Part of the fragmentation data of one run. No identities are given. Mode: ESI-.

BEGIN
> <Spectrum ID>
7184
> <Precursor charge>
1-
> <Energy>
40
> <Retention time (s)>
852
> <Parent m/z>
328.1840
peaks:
(147.860;15), (184.017;17), (185.007;183), (186.012;168), (328.185;1000)
END

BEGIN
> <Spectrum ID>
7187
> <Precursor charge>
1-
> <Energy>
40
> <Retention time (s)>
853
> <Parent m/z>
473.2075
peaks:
(58.007;332), (84.042;308), (168.965;644), (228.986;508), (302.301;1000), (359.140;350), (383.162;791), (423.117;452)
(459.140;395)
END

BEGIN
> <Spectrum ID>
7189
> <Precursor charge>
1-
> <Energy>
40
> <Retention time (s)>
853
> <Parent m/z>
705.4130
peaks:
(90.038;112), (96.960;600), (108.148;115), (181.234;138), (201.238;115), (531.186;141), (705.410;1000)
END

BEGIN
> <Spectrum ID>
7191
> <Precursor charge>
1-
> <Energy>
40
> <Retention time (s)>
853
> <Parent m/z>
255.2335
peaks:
(126.999;8), (255.234;1000)
END

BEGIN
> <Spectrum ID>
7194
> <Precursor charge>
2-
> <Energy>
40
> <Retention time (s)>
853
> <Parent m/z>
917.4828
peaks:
(126.057;86), (142.052;50), (142.779;25), (152.997;89), (154.052;74), (170.044;30), (208.829;28), (215.797;27)
(242.544;28), (290.089;357), (290.122;35), (302.292;71), (581.183;45), (600.641;26), (917.482;1000), (1544.875;146)
(1545.870;153), (1546.875;74)
END

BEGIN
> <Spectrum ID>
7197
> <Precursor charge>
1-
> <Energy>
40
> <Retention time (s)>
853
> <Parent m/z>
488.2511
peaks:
(130.017;199), (131.014;273), (302.302;278), (356.228;171), (402.748;147), (444.243;199), (488.252;1000)
END

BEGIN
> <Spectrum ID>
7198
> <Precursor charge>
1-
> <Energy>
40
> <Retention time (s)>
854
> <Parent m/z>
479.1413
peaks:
(115.921;1000), (116.929;638), (130.944;402), (234.986;419), (253.217;268), (479.139;951)
END

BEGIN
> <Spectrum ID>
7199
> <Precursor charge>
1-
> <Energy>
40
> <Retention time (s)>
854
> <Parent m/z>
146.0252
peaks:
(55.183;61), (60.230;62), (80.166;58), (96.496;70), (120.262;64), (132.454;57), (146.025;1000)
END

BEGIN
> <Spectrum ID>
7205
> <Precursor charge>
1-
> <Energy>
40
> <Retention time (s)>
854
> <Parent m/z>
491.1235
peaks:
(66.061;147), (115.920;139), (203.184;173), (210.142;172), (302.291;207), (321.926;175), (360.781;168), (491.120;1000)
END

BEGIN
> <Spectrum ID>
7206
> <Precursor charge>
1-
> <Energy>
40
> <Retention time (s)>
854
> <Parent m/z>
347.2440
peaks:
(82.962;606), (100.075;430), (225.056;341), (273.208;465), (293.181;356), (302.282;1000)
END

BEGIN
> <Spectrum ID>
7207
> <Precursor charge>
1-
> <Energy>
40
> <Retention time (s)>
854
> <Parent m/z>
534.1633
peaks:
(99.927;340), (115.921;1000), (116.929;882), (141.928;215), (142.927;328), (164.897;246), (306.254;458), (328.227;262)
(516.153;454), (534.156;337)
END

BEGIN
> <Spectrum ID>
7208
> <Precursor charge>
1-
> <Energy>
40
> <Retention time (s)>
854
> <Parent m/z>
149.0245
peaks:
(131.310;1000)
END

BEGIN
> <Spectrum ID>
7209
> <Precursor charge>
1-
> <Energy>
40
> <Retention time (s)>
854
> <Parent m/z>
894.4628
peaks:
(78.959;807), (89.014;128), (112.922;126), (122.146;142), (137.937;160), (152.997;1000), (348.086;132), (479.730;131)
(481.237;478), (568.270;209)
END

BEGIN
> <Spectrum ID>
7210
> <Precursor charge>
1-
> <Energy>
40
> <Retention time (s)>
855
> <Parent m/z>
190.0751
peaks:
(53.394;728), (56.346;608), (66.258;581), (67.739;641), (72.539;779), (108.773;621), (120.144;642), (136.163;717)
(158.049;1000), (177.509;649)
END

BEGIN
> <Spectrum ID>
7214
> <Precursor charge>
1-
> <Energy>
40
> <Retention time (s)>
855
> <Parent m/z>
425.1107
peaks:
(99.926;1000), (115.921;70), (183.013;83), (218.976;135), (325.184;45), (361.149;353), (425.110;977)
END

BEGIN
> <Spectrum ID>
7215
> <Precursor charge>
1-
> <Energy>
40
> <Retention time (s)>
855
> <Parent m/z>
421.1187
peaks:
(99.926;99), (136.999;20), (177.903;62), (223.867;25), (233.911;174), (234.919;99), (235.891;50), (235.925;36)
(236.863;119), (236.899;70), (237.870;202), (237.896;21), (237.908;30), (239.889;23), (246.919;41), (251.923;286)
(253.868;30), (261.944;94), (272.216;23), (275.958;50), (289.975;27), (302.291;41), (318.009;28), (336.799;19)
(342.897;21), (403.110;33), (406.096;76), (421.118;1000)
END

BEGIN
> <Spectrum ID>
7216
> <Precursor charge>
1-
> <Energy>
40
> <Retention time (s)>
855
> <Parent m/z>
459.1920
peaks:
(80.997;95), (154.948;1000), (160.117;97), (214.915;281), (270.921;128), (292.330;96), (399.170;324), (423.119;105)
(441.126;219)
END

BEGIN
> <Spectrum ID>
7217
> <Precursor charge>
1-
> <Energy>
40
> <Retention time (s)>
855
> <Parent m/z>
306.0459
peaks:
(130.018;159), (143.928;178), (174.024;817), (175.022;837), (275.876;164), (288.036;1000), (302.280;326), (302.313;188)
(306.042;224)
END

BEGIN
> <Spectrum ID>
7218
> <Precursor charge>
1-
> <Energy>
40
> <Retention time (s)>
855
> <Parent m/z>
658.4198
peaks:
(73.041;118), (129.104;140), (164.073;228), (261.183;95), (278.175;102), (302.296;357), (354.938;98), (374.174;119)
(383.018;133), (658.419;1000)
END

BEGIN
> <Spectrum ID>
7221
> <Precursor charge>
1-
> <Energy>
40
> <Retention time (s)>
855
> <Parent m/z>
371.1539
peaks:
(88.018;53), (99.926;206), (115.921;385), (116.929;1000), (195.907;65), (302.286;280), (371.154;257)
END

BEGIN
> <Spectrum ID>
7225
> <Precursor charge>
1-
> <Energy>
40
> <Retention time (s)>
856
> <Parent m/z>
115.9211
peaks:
(99.926;406), (100.926;12), (115.921;1000)
END

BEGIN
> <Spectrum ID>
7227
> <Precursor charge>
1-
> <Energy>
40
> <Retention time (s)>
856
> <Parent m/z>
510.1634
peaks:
(79.958;153), (99.926;158), (100.934;48), (115.921;913), (116.929;1000), (149.987;59), (164.896;171), (178.020;41)
(302.278;35), (355.020;32), (408.220;86), (492.154;306), (506.132;197), (510.163;274)
END

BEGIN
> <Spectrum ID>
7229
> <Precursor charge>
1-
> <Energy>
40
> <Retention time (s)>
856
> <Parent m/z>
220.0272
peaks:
(60.042;22), (67.075;24), (70.088;26), (87.007;28), (88.006;56), (89.002;88), (117.929;31), (127.122;23)
(143.926;58), (202.017;29), (203.014;25), (220.027;1000)
END

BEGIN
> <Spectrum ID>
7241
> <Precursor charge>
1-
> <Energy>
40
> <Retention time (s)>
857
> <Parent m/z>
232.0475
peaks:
(59.014;199), (87.007;118), (142.925;260), (143.926;427), (161.054;98), (182.931;86), (216.951;87), (232.048;1000)
END

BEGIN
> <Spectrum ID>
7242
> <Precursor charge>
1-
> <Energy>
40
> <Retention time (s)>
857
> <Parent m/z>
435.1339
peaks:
(236.864;102), (237.872;147), (265.939;141), (275.960;105), (276.780;82), (284.135;93), (302.288;148), (405.126;99)
(435.134;1000)
END

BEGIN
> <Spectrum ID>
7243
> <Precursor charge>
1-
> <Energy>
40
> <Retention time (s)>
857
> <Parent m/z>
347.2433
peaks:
(51.921;561), (59.014;817), (82.961;1000), (101.138;518), (142.925;647), (235.207;569), (302.302;977), (342.338;700)
END

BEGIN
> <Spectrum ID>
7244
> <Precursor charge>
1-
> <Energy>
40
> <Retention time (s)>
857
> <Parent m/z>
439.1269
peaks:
(99.926;658), (115.923;62), (183.013;104), (232.992;118), (267.106;96), (269.705;60), (375.164;274), (439.126;1000)
END

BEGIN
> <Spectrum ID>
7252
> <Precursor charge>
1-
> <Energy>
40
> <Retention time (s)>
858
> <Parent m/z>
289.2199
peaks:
(73.037;488), (80.970;855), (289.218;1000)
END

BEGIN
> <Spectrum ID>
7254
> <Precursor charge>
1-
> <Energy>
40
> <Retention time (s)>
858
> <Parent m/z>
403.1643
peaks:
(59.014;650), (76.971;239), (101.140;133), (156.945;127), (227.203;1000), (302.290;350), (303.183;301), (321.193;805)
(376.142;115), (403.162;708)
END

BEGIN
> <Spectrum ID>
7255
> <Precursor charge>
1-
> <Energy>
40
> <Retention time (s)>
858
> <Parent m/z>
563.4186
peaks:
(62.914;122), (142.925;311), (227.203;1000), (239.004;140), (338.736;151), (382.964;166)
END

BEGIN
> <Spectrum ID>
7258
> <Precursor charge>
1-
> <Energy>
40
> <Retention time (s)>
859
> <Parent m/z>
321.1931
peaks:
(74.991;39), (76.970;450), (93.002;18), (94.981;80), (134.994;42), (136.973;26), (149.011;18), (150.989;87)
(152.969;38), (287.151;62), (303.182;431), (304.184;25), (305.162;74), (321.193;1000)
END

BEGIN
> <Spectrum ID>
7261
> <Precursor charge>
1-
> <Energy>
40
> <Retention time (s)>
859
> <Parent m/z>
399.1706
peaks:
(154.948;1000), (172.958;79), (381.161;33), (399.171;96)
END

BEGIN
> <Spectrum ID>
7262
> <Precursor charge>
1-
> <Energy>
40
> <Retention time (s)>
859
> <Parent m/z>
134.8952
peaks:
(61.887;6), (99.926;67), (117.919;5), (120.977;15), (134.895;1000)
END

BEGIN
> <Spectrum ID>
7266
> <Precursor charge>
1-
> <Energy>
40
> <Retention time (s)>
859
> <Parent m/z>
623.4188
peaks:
(51.015;247), (78.959;770), (152.997;275), (301.218;1000), (558.835;250), (580.583;243), (606.107;290)
END

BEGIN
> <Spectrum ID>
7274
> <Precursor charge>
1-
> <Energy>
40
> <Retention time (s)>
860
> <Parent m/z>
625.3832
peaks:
(78.959;188), (171.007;36), (210.956;81), (363.149;335), (365.130;63), (381.160;1000), (625.383;218)
END

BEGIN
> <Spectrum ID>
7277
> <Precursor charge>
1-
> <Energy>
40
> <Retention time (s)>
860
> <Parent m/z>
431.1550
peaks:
(54.081;105), (116.929;1000), (123.058;115), (142.926;745), (160.935;773), (260.274;107), (299.801;104), (343.143;236)
(387.149;241), (431.156;336)
END

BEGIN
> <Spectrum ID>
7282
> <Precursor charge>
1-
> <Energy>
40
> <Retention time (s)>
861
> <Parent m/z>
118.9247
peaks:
(99.926;14), (101.924;29), (118.925;1000)
END

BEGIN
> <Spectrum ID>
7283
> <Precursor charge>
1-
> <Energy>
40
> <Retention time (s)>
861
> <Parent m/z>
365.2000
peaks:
(66.085;80), (76.986;89), (90.083;92), (120.977;1000), (138.988;225), (158.152;93), (302.284;288), (327.238;92)
(365.203;282)
END

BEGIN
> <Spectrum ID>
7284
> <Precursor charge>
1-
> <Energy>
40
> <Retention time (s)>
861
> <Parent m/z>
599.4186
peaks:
(58.069;190), (73.949;189), (78.960;171), (79.911;192), (145.816;184), (201.191;233), (226.206;169), (277.219;1000)
(302.294;700), (457.047;211), (468.733;229), (476.374;196)
END

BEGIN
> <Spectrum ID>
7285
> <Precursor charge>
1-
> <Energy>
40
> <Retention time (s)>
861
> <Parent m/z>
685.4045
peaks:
(78.959;804), (90.029;77), (123.154;87), (152.996;137), (302.293;169), (306.890;84), (314.955;122), (363.151;221)
(381.161;1000), (625.188;433), (625.387;473)
END

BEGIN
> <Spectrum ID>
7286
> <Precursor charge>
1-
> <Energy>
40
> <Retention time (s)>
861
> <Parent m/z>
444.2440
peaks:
(116.930;77), (172.949;61), (200.210;61), (247.030;63), (360.756;78), (381.704;70), (388.164;79), (444.244;1000)
END

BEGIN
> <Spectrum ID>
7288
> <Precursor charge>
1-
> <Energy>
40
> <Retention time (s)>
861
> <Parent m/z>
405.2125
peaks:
(114.854;223), (391.199;342), (405.214;1000)
END

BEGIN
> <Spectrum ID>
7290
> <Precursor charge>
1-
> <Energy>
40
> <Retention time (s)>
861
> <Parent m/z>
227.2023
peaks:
(227.148;14), (227.202;1000), (227.271;8)
END

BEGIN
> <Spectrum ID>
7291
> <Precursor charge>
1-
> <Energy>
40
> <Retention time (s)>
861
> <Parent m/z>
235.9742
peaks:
(59.014;1000), (191.984;79), (235.975;44)
END

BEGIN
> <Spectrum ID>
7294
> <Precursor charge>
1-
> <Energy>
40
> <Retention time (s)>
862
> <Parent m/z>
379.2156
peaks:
(59.014;68), (120.978;83), (133.010;68), (134.993;1000), (153.004;283), (253.129;33), (287.010;31), (297.245;34)
(302.303;60), (347.191;58), (365.200;333)
END

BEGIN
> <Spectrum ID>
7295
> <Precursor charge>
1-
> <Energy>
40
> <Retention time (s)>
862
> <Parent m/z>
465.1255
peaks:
(59.014;198), (71.899;87), (99.926;124), (116.929;756), (159.894;92), (233.912;194), (237.870;137), (251.922;343)
(406.093;109), (421.119;681), (465.126;1000)
END

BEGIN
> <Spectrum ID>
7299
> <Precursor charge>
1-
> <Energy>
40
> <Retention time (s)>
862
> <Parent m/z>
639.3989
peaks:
(56.972;69), (363.150;279), (395.176;1000), (639.394;329)
END

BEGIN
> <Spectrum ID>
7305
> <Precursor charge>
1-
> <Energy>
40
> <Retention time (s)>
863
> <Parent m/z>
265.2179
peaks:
(59.014;25), (63.890;15), (69.984;13), (80.964;15), (96.961;41), (101.136;23), (131.014;33), (133.010;187)
(159.202;14), (163.091;17), (181.159;14), (221.025;36), (265.218;1000)
END

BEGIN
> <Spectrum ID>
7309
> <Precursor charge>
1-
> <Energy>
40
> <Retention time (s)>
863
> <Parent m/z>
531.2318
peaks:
(61.911;541), (238.748;446), (268.946;628), (271.791;545), (302.290;1000), (307.348;564), (448.921;524)
END

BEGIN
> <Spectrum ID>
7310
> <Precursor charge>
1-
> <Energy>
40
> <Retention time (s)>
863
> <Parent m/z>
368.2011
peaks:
(109.960;979), (124.047;875), (185.111;750), (215.133;1000), (343.342;872)
END

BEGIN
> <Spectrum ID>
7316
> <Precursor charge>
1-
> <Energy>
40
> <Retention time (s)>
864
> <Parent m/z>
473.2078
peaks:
(92.006;361), (168.964;419), (210.975;371), (226.986;524), (228.931;1000), (228.985;461), (270.922;459), (409.204;400)
(423.116;628), (426.655;414)
END

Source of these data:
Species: Mus musculus
MS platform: Thermo Q Exactive HF hybrid Orbitrap
Run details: genotype: Shank3b knockout; material: anterior cingulate cortex; treatment: KO; chromatography: Reversed phase; Thermo Hypersil GOLD aQ (100 x 2.1mm,1.9um); sample source: Anterior Cingulate Cortex
Data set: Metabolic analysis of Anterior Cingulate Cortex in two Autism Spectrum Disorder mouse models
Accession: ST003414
